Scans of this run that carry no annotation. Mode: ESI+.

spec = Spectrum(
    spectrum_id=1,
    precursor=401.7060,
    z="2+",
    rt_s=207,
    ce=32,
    peak_list={70.0289: 77, 70.0652: 393, 72.0810: 71, 84.0446: 270, 86.0965: 256, 87.0552: 140, 88.0392: 69, 102.0549: 138, 110.0710: 59, 112.0867: 75, 115.0864: 58, 116.0707: 264, 152.0817: 84, 175.1180: 74, 185.0561: 79, 195.0784: 61, 212.1037: 48, 216.1210: 57, 231.0985: 43, 272.6651: 78, 288.2014: 77, 297.1443: 46, 318.1486: 130, 336.1579: 318, 336.6533: 77, 337.1794: 56, 345.1658: 135, 362.6917: 88, 374.6891: 337, 375.1890: 95, 383.6991: 91, 384.1853: 61, 392.7003: 999, 393.2019: 354, 401.7055: 687, 573.2596: 94}
)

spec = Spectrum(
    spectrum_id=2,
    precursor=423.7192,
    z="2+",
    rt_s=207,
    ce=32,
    peak_list={60.0447: 66, 70.0292: 114, 70.0655: 148, 84.0444: 630, 84.0812: 125, 86.0970: 153, 88.0396: 416, 99.0555: 150, 101.0712: 107, 102.0554: 132, 110.0716: 546, 112.0871: 88, 115.0869: 66, 119.0499: 76, 124.0399: 140, 129.1030: 112, 136.0758: 589, 141.0670: 130, 159.0768: 474, 165.0561: 157, 182.0815: 222, 187.0712: 174, 253.0946: 96, 293.1134: 61, 294.6785: 92, 358.1736: 290, 358.6701: 76, 367.1802: 231, 405.7110: 68, 414.7150: 792, 415.2160: 255, 423.7191: 999, 497.2168: 112, 497.5480: 92, 502.8930: 215, 503.2249: 135}
)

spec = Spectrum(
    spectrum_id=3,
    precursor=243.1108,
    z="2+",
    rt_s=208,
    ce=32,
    peak_list={62.2477: 114, 66.9478: 114, 77.2000: 113, 84.0813: 135, 84.6036: 108, 86.0966: 135, 104.1073: 889, 110.0716: 475, 125.0245: 155, 125.5680: 108, 150.1278: 890, 152.3364: 126, 182.9122: 167, 183.9145: 169, 184.9143: 350, 192.9815: 131, 196.9214: 164, 197.1295: 155, 197.1660: 518, 210.9910: 152, 214.9342: 143, 216.9122: 192, 220.4426: 121, 224.9193: 156, 228.9459: 182, 228.9993: 999, 247.0107: 150, 260.9422: 134}
)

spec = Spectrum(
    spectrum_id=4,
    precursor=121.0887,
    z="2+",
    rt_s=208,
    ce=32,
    peak_list={55.0547: 6, 78.9965: 11, 84.9598: 61, 88.9526: 9, 92.0573: 8, 93.0129: 11, 93.0572: 46, 93.0701: 23, 94.0640: 100, 95.0684: 9, 97.0076: 6, 103.0543: 11, 104.0576: 117, 107.0730: 120, 108.0762: 6, 110.7687: 5, 111.0243: 22, 121.0860: 999, 129.6608: 5, 134.0961: 46, 148.1122: 68, 149.1168: 8}
)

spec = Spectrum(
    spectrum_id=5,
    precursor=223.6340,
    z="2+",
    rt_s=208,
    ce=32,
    peak_list={56.2567: 36, 73.0472: 36, 129.1019: 75, 191.0011: 35, 207.0325: 999, 208.0330: 219, 209.0114: 268, 210.0122: 56, 226.0436: 990, 226.1226: 34, 227.0221: 410, 228.0243: 78}
)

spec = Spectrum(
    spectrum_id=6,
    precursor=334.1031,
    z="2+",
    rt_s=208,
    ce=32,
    peak_list={60.0448: 189, 62.6127: 82, 66.1503: 71, 67.9995: 77, 70.0653: 135, 84.0446: 239, 84.0803: 109, 86.0964: 198, 110.0709: 337, 129.1017: 95, 136.0770: 83, 169.0609: 225, 247.0709: 143, 253.0734: 149, 262.0755: 187, 267.5832: 175, 281.5819: 328, 290.5871: 338, 296.5857: 335, 297.0900: 111, 305.5927: 999, 306.0925: 210, 310.0844: 149, 319.0981: 375, 325.0959: 305}
)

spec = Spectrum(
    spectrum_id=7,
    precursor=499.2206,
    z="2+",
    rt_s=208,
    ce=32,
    peak_list={70.0288: 70, 84.0445: 272, 84.0809: 214, 86.0965: 788, 87.0555: 86, 88.0394: 399, 101.0710: 188, 106.0502: 99, 110.0714: 649, 129.0680: 87, 129.1024: 320, 133.0615: 91, 141.1021: 97, 155.1183: 199, 156.0772: 348, 183.1127: 231, 200.1395: 999, 221.1035: 77, 227.0672: 100, 228.1344: 214, 244.0900: 158, 249.0967: 93, 267.1071: 101, 355.1237: 83, 442.1996: 106, 454.2408: 75, 463.5716: 128, 463.9124: 85, 482.1984: 68, 492.9080: 79, 493.2444: 67, 527.2154: 98, 638.2921: 77, 770.3064: 470, 771.3155: 111, 893.3892: 85}
)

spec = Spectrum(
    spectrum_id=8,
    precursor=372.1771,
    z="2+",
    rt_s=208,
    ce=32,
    peak_list={84.0445: 171, 84.0809: 359, 102.0547: 57, 110.0714: 776, 129.0660: 42, 129.1023: 846, 130.1056: 39, 136.0758: 477, 139.0865: 46, 156.0771: 53, 165.0546: 125, 182.0814: 188, 195.1137: 77, 221.1028: 64, 222.1235: 80, 223.1075: 81, 240.1338: 133, 249.0958: 43, 259.1309: 70, 267.6426: 235, 268.1404: 59, 273.1342: 41, 281.6406: 73, 288.1075: 52, 290.6445: 51, 301.1288: 40, 305.1346: 67, 306.1264: 37, 319.1401: 186, 323.1461: 62, 363.1723: 42, 363.6667: 81, 372.1771: 999, 504.2205: 124, 534.2834: 40, 562.2737: 70}
)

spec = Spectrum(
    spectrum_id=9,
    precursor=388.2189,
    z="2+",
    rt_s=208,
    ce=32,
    peak_list={57.1155: 248, 70.0652: 395, 72.0810: 539, 84.0442: 999, 84.0805: 426, 86.0967: 360, 102.0546: 445, 108.4152: 236, 110.0719: 370, 115.0872: 355, 129.1013: 444, 130.0511: 302, 178.5676: 213, 296.9199: 243, 351.6966: 250, 379.2202: 346, 388.2136: 914, 433.2075: 385, 587.0883: 245}
)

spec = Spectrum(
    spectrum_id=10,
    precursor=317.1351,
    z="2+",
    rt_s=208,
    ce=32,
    peak_list={74.0597: 54, 84.0443: 487, 84.0809: 140, 86.0964: 487, 96.0445: 233, 110.0714: 585, 120.0802: 86, 124.0394: 154, 129.1020: 57, 130.0499: 569, 130.0854: 81, 136.0760: 434, 143.1174: 89, 147.1134: 232, 159.0768: 204, 165.0545: 101, 182.0811: 160, 187.0719: 99, 204.0867: 119, 205.0822: 999, 221.1036: 204, 229.1190: 153, 235.5868: 122, 244.1016: 196, 249.0981: 185, 252.6132: 121, 277.1038: 65, 285.6177: 74, 299.1980: 58, 305.1344: 62, 308.6205: 212, 309.1198: 105, 317.1338: 156, 319.1424: 197, 430.1679: 132, 504.2169: 103}
)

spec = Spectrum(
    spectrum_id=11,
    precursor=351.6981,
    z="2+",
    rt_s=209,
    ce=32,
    peak_list={56.7753: 52, 60.0449: 74, 70.0656: 138, 71.8230: 57, 84.0448: 290, 84.0811: 95, 86.0967: 112, 86.6677: 46, 102.0554: 149, 110.0714: 379, 115.0872: 50, 129.1024: 119, 195.0755: 59, 209.1427: 79, 222.6572: 61, 230.6353: 94, 286.1519: 94, 287.1788: 71, 290.1609: 93, 295.1547: 399, 295.6545: 73, 313.1695: 67, 333.1871: 51, 334.1532: 157, 336.9368: 79, 342.6920: 107, 343.1866: 134, 351.6999: 999}
)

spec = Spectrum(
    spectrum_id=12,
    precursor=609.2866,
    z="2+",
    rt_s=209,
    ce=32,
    peak_list={84.0806: 190, 102.0549: 133, 110.0715: 36, 113.0398: 40, 129.1022: 405, 130.0501: 122, 140.0694: 37, 145.0888: 34, 147.0760: 111, 186.1235: 85, 217.3714: 41, 234.1087: 86, 240.1364: 43, 429.7159: 37, 609.2892: 999}
)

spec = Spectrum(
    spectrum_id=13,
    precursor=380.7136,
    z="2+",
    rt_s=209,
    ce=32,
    peak_list={72.0809: 378, 84.0446: 46, 84.0808: 171, 86.0965: 999, 129.1025: 759, 129.1245: 38, 130.1055: 36, 147.0767: 40, 169.0618: 30, 171.1131: 48, 185.1651: 904, 186.1237: 223, 186.1677: 66, 201.1236: 41, 213.1598: 296, 234.1073: 79, 297.1558: 59, 315.1668: 40, 384.1894: 56, 402.1980: 83, 419.2291: 117, 530.2546: 140, 531.2559: 46, 548.2681: 405, 549.2667: 74, 647.3311: 60, 648.3350: 31}
)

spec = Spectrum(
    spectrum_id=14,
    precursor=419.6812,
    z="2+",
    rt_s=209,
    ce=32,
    peak_list={84.0445: 97, 84.0807: 145, 101.0713: 26, 102.0550: 172, 129.1023: 463, 130.0500: 72, 130.1056: 20, 140.0705: 33, 147.0765: 72, 155.1181: 16, 167.0818: 16, 169.0585: 28, 185.0920: 27, 195.0765: 34, 213.0864: 28, 218.1130: 19, 240.0940: 20, 240.1390: 91, 241.0823: 44, 258.1445: 18, 259.0912: 27, 324.1149: 28, 329.1827: 15, 342.1298: 32, 346.2088: 43, 351.1663: 18, 364.1102: 32, 368.1921: 21, 410.6765: 19, 411.1686: 25, 419.6810: 999, 475.2592: 27, 652.2936: 27, 670.3024: 45, 816.3749: 64, 817.3691: 16}
)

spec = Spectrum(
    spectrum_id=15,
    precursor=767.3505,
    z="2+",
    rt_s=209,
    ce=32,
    peak_list={110.0715: 163, 129.1024: 192, 167.0920: 21, 195.0876: 59, 198.1240: 23, 219.1354: 13, 221.1014: 19, 226.1203: 25, 227.0662: 26, 244.1387: 21, 266.1625: 16, 314.1343: 16, 347.2281: 48, 355.1250: 32, 373.1726: 14, 462.2569: 14, 593.2322: 31, 594.2435: 43, 621.2256: 46, 658.2869: 47, 658.7967: 22, 678.2417: 33, 700.8354: 14, 705.8320: 25, 714.8338: 71, 715.3209: 30, 758.3442: 61, 758.8368: 31, 767.3529: 999, 787.3086: 20, 815.3103: 25, 913.4734: 14, 943.4100: 24, 1054.4331: 21, 1187.4821: 42, 1188.4635: 14}
)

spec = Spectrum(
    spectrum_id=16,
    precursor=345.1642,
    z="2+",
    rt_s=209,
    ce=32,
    peak_list={70.0654: 81, 86.0965: 311, 88.0394: 69, 138.0912: 32, 141.1024: 76, 156.1031: 62, 158.0916: 36, 175.1189: 113, 183.1126: 92, 184.0977: 39, 201.1234: 999, 202.1262: 65, 229.1187: 97, 272.1341: 106, 289.1621: 449, 290.1620: 39, 461.2101: 425, 462.2130: 64}
)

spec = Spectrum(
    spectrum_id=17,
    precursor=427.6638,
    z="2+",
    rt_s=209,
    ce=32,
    peak_list={84.0446: 170, 84.0810: 61, 88.0392: 28, 101.0706: 46, 102.0549: 70, 110.0716: 45, 129.1018: 50, 130.0501: 37, 136.0763: 66, 147.0764: 29, 159.0769: 38, 165.1033: 62, 290.0452: 61, 296.0978: 37, 297.1002: 28, 308.0572: 46, 323.6106: 30, 336.0507: 64, 341.6219: 46, 345.6231: 33, 354.0628: 36, 354.6307: 35, 363.6345: 43, 374.1353: 40, 383.1404: 51, 396.1489: 54, 396.6462: 32, 397.1401: 63, 405.1482: 100, 405.6508: 103, 406.1519: 29, 410.1452: 45, 418.6587: 73, 419.1525: 253, 419.6465: 63, 427.6638: 999}
)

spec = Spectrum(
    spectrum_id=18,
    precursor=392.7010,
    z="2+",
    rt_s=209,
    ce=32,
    peak_list={70.0291: 115, 70.0653: 453, 72.0809: 91, 74.0602: 376, 84.0448: 203, 84.0815: 82, 86.0966: 600, 87.0552: 269, 88.0399: 122, 101.0715: 91, 102.0549: 92, 110.0714: 388, 112.0879: 97, 116.0704: 310, 129.1028: 138, 132.1021: 90, 140.0707: 103, 149.0242: 148, 150.0255: 82, 156.0780: 73, 166.0976: 125, 168.0648: 91, 185.0571: 105, 185.0943: 102, 185.1650: 168, 203.1014: 230, 231.0987: 105, 286.1525: 80, 313.1552: 108, 327.1537: 122, 336.1579: 99, 383.6916: 93, 392.7020: 999, 441.1981: 80, 554.3022: 157, 555.2521: 128}
)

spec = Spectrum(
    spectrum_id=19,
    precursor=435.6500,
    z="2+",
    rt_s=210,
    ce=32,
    peak_list={84.0445: 986, 84.0810: 308, 101.0712: 172, 102.0551: 829, 129.1023: 256, 130.0501: 445, 140.0712: 146, 141.0657: 124, 147.0766: 390, 169.0608: 148, 178.5736: 116, 240.9904: 370, 294.0564: 126, 306.0170: 148, 312.0676: 220, 324.0290: 337, 331.5976: 142, 340.6028: 195, 346.2091: 128, 352.0224: 418, 353.6126: 103, 362.1230: 860, 362.6216: 422, 365.0924: 127, 383.6296: 104, 384.1364: 795, 384.6375: 308, 404.6349: 204, 405.1267: 195, 413.6380: 572, 414.1394: 153, 426.6447: 359, 427.1389: 225, 435.6495: 999, 529.1712: 146, 609.1570: 118}
)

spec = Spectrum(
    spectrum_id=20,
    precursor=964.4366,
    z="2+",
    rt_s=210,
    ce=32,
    peak_list={138.0667: 10, 164.1180: 60, 192.1139: 9, 209.1397: 114, 237.1345: 59, 241.0796: 9, 253.0929: 19, 334.1516: 27, 352.1620: 28, 423.2001: 8, 652.2703: 40, 653.2946: 10, 788.8676: 12, 789.3420: 11, 846.3739: 21, 846.8722: 14, 873.9109: 13, 874.3872: 10, 895.9214: 12, 896.4352: 13, 904.3520: 18, 946.9064: 8, 955.4200: 37, 955.9177: 52, 956.4095: 21, 964.4254: 999, 1024.5117: 36, 1025.5209: 13, 1139.5481: 13, 1276.6038: 47, 1277.6022: 19, 1391.6165: 8, 1576.6707: 16, 1577.6746: 9, 1691.6908: 23, 1692.7062: 12}
)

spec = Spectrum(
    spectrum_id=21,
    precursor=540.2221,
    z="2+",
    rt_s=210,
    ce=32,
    peak_list={83.0607: 46, 84.0447: 110, 84.0807: 168, 101.0708: 57, 110.0715: 999, 111.0743: 70, 129.1021: 202, 133.0620: 48, 159.0770: 37, 164.1187: 94, 164.8674: 32, 209.1377: 237, 210.1417: 40, 212.5175: 30, 217.3144: 37, 219.9116: 33, 237.1352: 117, 244.0920: 51, 272.5589: 36, 352.1585: 37, 355.1251: 33, 381.1631: 41, 532.2425: 44, 534.2333: 62, 534.5757: 175, 534.9021: 176, 535.2415: 59, 652.2706: 47, 683.2968: 45, 691.8031: 63, 741.3472: 73}
)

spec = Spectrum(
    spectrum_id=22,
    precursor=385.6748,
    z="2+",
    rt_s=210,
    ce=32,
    peak_list={70.0652: 999, 72.0809: 59, 84.0445: 255, 84.0808: 108, 86.0959: 64, 88.0390: 132, 96.0439: 69, 102.0551: 159, 110.0728: 109, 112.0867: 170, 113.0712: 258, 114.0548: 92, 115.0865: 108, 116.0707: 813, 129.1022: 156, 141.0659: 78, 157.1087: 49, 158.0923: 380, 175.1181: 260, 183.1123: 288, 195.0760: 68, 196.0595: 118, 213.0855: 49, 242.1136: 113, 255.1080: 86, 292.2383: 71, 320.1214: 55, 328.6362: 58, 338.1235: 52, 355.6373: 117, 356.1462: 63, 368.1922: 54, 377.1646: 66, 501.2417: 170, 596.2154: 54, 640.2598: 49}
)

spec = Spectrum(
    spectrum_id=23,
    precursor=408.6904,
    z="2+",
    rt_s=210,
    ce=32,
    peak_list={74.0603: 235, 84.0445: 696, 84.0810: 315, 101.0722: 83, 102.0552: 752, 129.1023: 999, 130.0501: 513, 139.0867: 85, 140.0708: 743, 147.0760: 387, 150.0532: 85, 150.1743: 52, 155.1181: 73, 167.0824: 184, 185.0921: 437, 195.0780: 236, 200.1394: 59, 201.0865: 85, 213.0865: 319, 218.1133: 164, 240.1342: 239, 241.0817: 109, 259.0914: 70, 293.6464: 173, 311.1669: 66, 324.1205: 112, 329.1813: 94, 346.2108: 312, 390.6780: 76, 422.2012: 98, 440.2137: 189, 457.2390: 92, 475.2498: 232, 568.2696: 94, 586.2908: 149, 652.2796: 74}
)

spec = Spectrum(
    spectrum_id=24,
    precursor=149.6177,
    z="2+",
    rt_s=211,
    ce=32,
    peak_list={50.0175: 43, 51.0580: 44, 55.9348: 81, 58.2357: 43, 71.9292: 46, 72.9377: 43, 79.6877: 46, 82.0653: 470, 84.0806: 218, 84.9599: 246, 89.0730: 964, 89.5748: 76, 94.0652: 855, 103.0552: 58, 103.0887: 999, 103.5906: 108, 105.9353: 354, 106.9922: 82, 111.0237: 114, 112.1122: 576, 121.0117: 47, 121.0294: 160, 148.1117: 74, 149.6182: 213, 199.1100: 41}
)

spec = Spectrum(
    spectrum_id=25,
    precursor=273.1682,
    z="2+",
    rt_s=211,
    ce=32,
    peak_list={72.0808: 258, 84.0808: 234, 86.0965: 999, 87.1003: 44, 102.0552: 33, 129.1024: 294, 130.0863: 161, 147.1128: 163, 185.1650: 436, 186.1245: 87, 186.1684: 41, 187.1092: 31, 201.1246: 53, 204.1344: 359, 205.1374: 30, 213.1595: 78, 229.1192: 32, 273.1713: 63, 315.1660: 395, 316.1687: 49, 333.1779: 203, 334.1813: 31, 432.2452: 237, 433.2460: 42}
)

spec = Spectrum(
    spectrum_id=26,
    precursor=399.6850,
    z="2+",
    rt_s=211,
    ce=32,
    peak_list={56.0497: 144, 70.0654: 291, 74.0603: 293, 84.0445: 999, 84.0809: 478, 86.0970: 198, 101.0711: 168, 102.0551: 387, 110.0718: 571, 126.0541: 137, 129.1025: 888, 130.0508: 381, 138.0561: 262, 139.0871: 140, 140.0710: 677, 147.0777: 249, 167.0838: 321, 168.0644: 211, 169.0619: 161, 170.9957: 181, 185.0937: 367, 195.0776: 178, 213.0875: 245, 240.1344: 235, 261.0270: 348, 279.0370: 286, 293.6454: 189, 329.1833: 135, 351.1688: 212, 356.2073: 176, 362.0758: 333, 376.1264: 163, 399.6869: 159, 422.1993: 165, 440.2083: 191, 568.2669: 319}
)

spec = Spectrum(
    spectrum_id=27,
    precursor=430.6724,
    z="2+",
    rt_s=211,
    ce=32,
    peak_list={70.0651: 145, 72.0804: 105, 73.0386: 80, 73.1014: 78, 84.0444: 999, 84.0809: 654, 86.0960: 243, 88.0394: 171, 101.0707: 393, 102.0547: 258, 110.0713: 348, 129.0664: 229, 129.1025: 739, 130.0498: 725, 147.0765: 778, 193.7492: 91, 201.1252: 127, 209.0938: 112, 238.2839: 92, 245.0761: 98, 281.8672: 106, 390.6229: 94, 398.6577: 166, 403.6382: 115, 430.6673: 416, 454.2224: 121, 714.3404: 117, 838.3599: 107}
)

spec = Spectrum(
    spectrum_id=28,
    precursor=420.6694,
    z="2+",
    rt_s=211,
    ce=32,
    peak_list={84.0442: 401, 84.0805: 410, 102.0549: 411, 110.0708: 267, 111.7994: 272, 123.2681: 239, 129.1024: 999, 336.9695: 278, 398.6516: 375, 727.9238: 254}
)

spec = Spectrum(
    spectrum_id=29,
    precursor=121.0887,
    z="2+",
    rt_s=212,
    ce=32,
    peak_list={55.0544: 9, 78.9970: 20, 84.9598: 118, 88.9530: 13, 91.0546: 10, 93.0129: 19, 93.0575: 73, 93.0703: 30, 94.0648: 184, 95.0680: 14, 97.0083: 17, 103.0545: 19, 104.0576: 84, 104.9486: 9, 106.9635: 10, 107.0731: 184, 108.0768: 11, 111.0236: 42, 121.0875: 999, 134.0964: 78, 148.1122: 104, 149.1160: 11}
)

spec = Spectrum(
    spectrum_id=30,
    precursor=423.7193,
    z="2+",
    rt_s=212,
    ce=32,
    peak_list={70.0653: 77, 71.0495: 26, 84.0446: 175, 86.0965: 92, 88.0394: 29, 97.0283: 23, 102.0550: 92, 110.0719: 43, 112.0875: 46, 115.0872: 31, 136.0757: 32, 144.0660: 30, 159.0770: 38, 175.1196: 31, 204.0989: 22, 213.0867: 20, 238.1316: 37, 256.1287: 39, 285.6700: 20, 288.2017: 26, 294.6784: 73, 295.1642: 30, 349.1665: 46, 349.6660: 22, 350.1922: 21, 351.6996: 32, 358.1728: 215, 358.6729: 57, 359.1960: 28, 367.1774: 211, 367.6826: 49, 405.7108: 61, 406.2075: 39, 414.7147: 626, 415.2142: 222, 423.7193: 999}
)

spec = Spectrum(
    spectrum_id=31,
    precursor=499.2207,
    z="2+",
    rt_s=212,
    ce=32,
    peak_list={70.0288: 92, 84.0444: 73, 86.0965: 453, 87.0553: 67, 88.0395: 309, 101.0709: 48, 110.0714: 253, 129.0660: 48, 133.0612: 113, 138.0910: 48, 141.1017: 117, 147.0768: 39, 155.1177: 210, 156.0768: 330, 183.1129: 252, 198.0875: 37, 200.1394: 999, 201.1450: 43, 221.1040: 44, 226.0829: 43, 228.1342: 189, 244.0936: 126, 248.1144: 40, 249.0974: 47, 266.1259: 42, 267.1060: 121, 284.1312: 42, 395.1690: 60, 442.1957: 61, 482.1916: 59, 499.2164: 59, 527.2221: 114, 655.2829: 64, 770.3058: 372, 771.3020: 87, 893.3656: 65}
)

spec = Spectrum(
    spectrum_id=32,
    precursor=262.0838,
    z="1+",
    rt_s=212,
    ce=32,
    peak_list={218.0941: 999, 262.0836: 173}
)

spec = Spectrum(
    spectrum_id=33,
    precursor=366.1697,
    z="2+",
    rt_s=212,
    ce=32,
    peak_list={70.0289: 95, 84.0445: 999, 85.0287: 96, 86.0964: 306, 87.0554: 288, 88.0395: 605, 101.0711: 219, 102.0552: 404, 130.0501: 735, 132.0773: 103, 136.0396: 68, 138.0556: 188, 141.1028: 126, 147.0766: 557, 155.1182: 123, 168.0651: 75, 183.1130: 143, 185.0564: 114, 200.1398: 608, 209.0550: 71, 211.1074: 165, 226.0817: 130, 227.0629: 77, 228.1340: 404, 243.1080: 155, 244.0936: 71, 245.0775: 70, 262.1049: 125, 294.6274: 77, 308.1236: 86, 323.0991: 83, 325.1508: 86, 341.1110: 101, 342.1795: 103, 358.1358: 124, 470.2329: 72}
)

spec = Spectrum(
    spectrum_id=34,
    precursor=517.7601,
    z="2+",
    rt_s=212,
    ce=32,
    peak_list={72.0809: 122, 74.0602: 48, 84.0445: 416, 84.0809: 257, 101.0711: 169, 102.0551: 156, 129.0663: 364, 129.1016: 175, 130.0502: 560, 145.0611: 73, 147.0767: 999, 147.1130: 59, 159.1128: 60, 171.0766: 69, 195.0762: 53, 212.1028: 84, 216.0983: 71, 218.1137: 118, 240.0941: 232, 258.1035: 46, 258.1582: 80, 341.1449: 85, 362.1673: 89, 386.2041: 46, 392.1577: 76, 403.2309: 75, 410.1681: 83, 490.2623: 289, 491.2512: 81, 509.2390: 56, 589.3331: 105, 673.3529: 59, 676.3625: 116, 777.4111: 147, 817.4111: 65, 888.4459: 114}
)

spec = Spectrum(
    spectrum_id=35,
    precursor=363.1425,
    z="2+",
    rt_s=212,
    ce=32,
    peak_list={56.0497: 59, 72.0811: 153, 75.2989: 53, 77.2779: 59, 84.0445: 612, 84.0811: 397, 86.0964: 93, 101.0712: 134, 102.0548: 242, 110.0715: 95, 129.1014: 335, 130.0503: 243, 147.0765: 70, 195.1147: 87, 201.1238: 131, 202.1257: 134, 222.3955: 61, 240.1418: 66, 257.1637: 82, 290.6028: 65, 323.1214: 130, 331.6260: 96, 332.1215: 256, 332.6216: 96, 339.6178: 65, 340.6307: 120, 341.1359: 63, 345.6244: 100, 346.1200: 65, 354.6287: 775, 355.1321: 187, 363.1422: 999, 577.9778: 62}
)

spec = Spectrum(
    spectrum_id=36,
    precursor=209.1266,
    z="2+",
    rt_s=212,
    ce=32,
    peak_list={70.0654: 326, 84.0445: 472, 86.0965: 999, 87.0999: 36, 102.0554: 63, 112.0870: 359, 115.0867: 76, 120.5766: 172, 132.1018: 121, 134.5739: 69, 144.9597: 36, 162.9690: 32, 175.1192: 61, 176.9847: 80, 177.1194: 84, 200.1221: 49, 209.1283: 111, 226.1188: 38, 227.0237: 79, 229.0032: 61, 240.1456: 341, 241.1494: 34, 251.1143: 43, 268.1406: 587, 269.1399: 99, 271.1790: 36, 288.2019: 262, 289.2023: 41}
)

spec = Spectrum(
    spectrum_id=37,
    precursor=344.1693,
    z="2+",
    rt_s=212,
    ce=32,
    peak_list={60.0444: 166, 84.0446: 999, 84.0808: 366, 86.0961: 411, 101.0707: 335, 102.0544: 360, 110.0716: 139, 129.1019: 389, 130.0498: 683, 147.0760: 590, 184.1195: 292, 201.1224: 536, 202.1252: 214, 212.1146: 284, 217.0821: 192, 220.0849: 175, 226.0838: 478, 229.1186: 156, 235.0896: 837, 238.9748: 369, 240.1339: 191, 257.1028: 246, 262.0890: 139, 290.6046: 241, 299.6110: 754, 300.1099: 176, 304.6017: 272, 313.1179: 259, 313.6061: 423, 317.0049: 186, 322.1218: 598, 322.6241: 173, 335.6196: 492, 355.1606: 274, 494.6977: 142, 523.2526: 171}
)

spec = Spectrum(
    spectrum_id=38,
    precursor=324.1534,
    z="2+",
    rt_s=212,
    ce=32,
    peak_list={61.3859: 80, 70.0290: 226, 70.0653: 187, 72.0806: 383, 84.0446: 223, 88.0391: 165, 99.6660: 74, 102.0556: 165, 110.0723: 88, 112.0856: 81, 127.0871: 153, 130.0505: 144, 142.0867: 132, 148.0598: 119, 152.0710: 80, 158.9880: 85, 187.1082: 999, 196.1136: 83, 237.2832: 75, 241.0814: 102, 259.0919: 144, 416.1845: 125, 433.2027: 835, 434.2026: 123, 532.2742: 125}
)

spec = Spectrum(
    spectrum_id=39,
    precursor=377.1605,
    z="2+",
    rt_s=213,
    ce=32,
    peak_list={70.0288: 102, 84.0446: 184, 86.0966: 506, 87.0554: 380, 88.0395: 999, 101.0711: 73, 102.0549: 70, 110.0708: 63, 130.0502: 82, 141.1025: 139, 147.0771: 81, 155.1183: 191, 169.0594: 58, 183.1123: 267, 193.0972: 60, 200.1398: 916, 211.1090: 231, 228.1354: 157, 237.0977: 82, 265.0905: 72, 284.0858: 122, 308.1300: 209, 330.6168: 60, 339.1278: 69, 351.6201: 71, 360.1349: 229, 368.6457: 90, 380.1200: 121, 398.1308: 185, 412.1425: 120, 509.1599: 112, 521.2065: 60, 526.1873: 641, 527.1824: 98, 639.2643: 83, 649.2571: 253}
)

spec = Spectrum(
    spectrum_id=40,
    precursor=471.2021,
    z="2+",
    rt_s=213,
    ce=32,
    peak_list={70.0289: 185, 70.0653: 67, 84.0446: 356, 84.0809: 338, 86.0965: 999, 87.0550: 93, 88.0395: 74, 101.0708: 124, 102.0541: 87, 106.0493: 105, 110.0715: 792, 129.0681: 59, 129.1025: 334, 133.0609: 123, 155.0919: 58, 155.1186: 66, 183.1126: 106, 195.0839: 65, 200.1384: 80, 201.1231: 378, 213.0973: 116, 229.1205: 91, 241.0825: 95, 244.0936: 90, 249.1003: 96, 266.1258: 89, 413.1172: 84, 435.1008: 72, 454.2305: 72, 467.0311: 58, 467.4359: 62, 583.2668: 60, 585.2184: 63, 591.2980: 226, 591.7909: 160, 592.2804: 74}
)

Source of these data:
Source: Homo sapiens
Mass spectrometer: Thermo Q Exactive HF-X Orbitrap
Sample: birth outcome: Live birth; material: seminal plasma; clinical group: low semen quality; seminal quality: LSQ; chromatography: Reversed phase; Acquity UPLC HSS T3 C18 (100 x 2.1mm, 1.8um)
Study: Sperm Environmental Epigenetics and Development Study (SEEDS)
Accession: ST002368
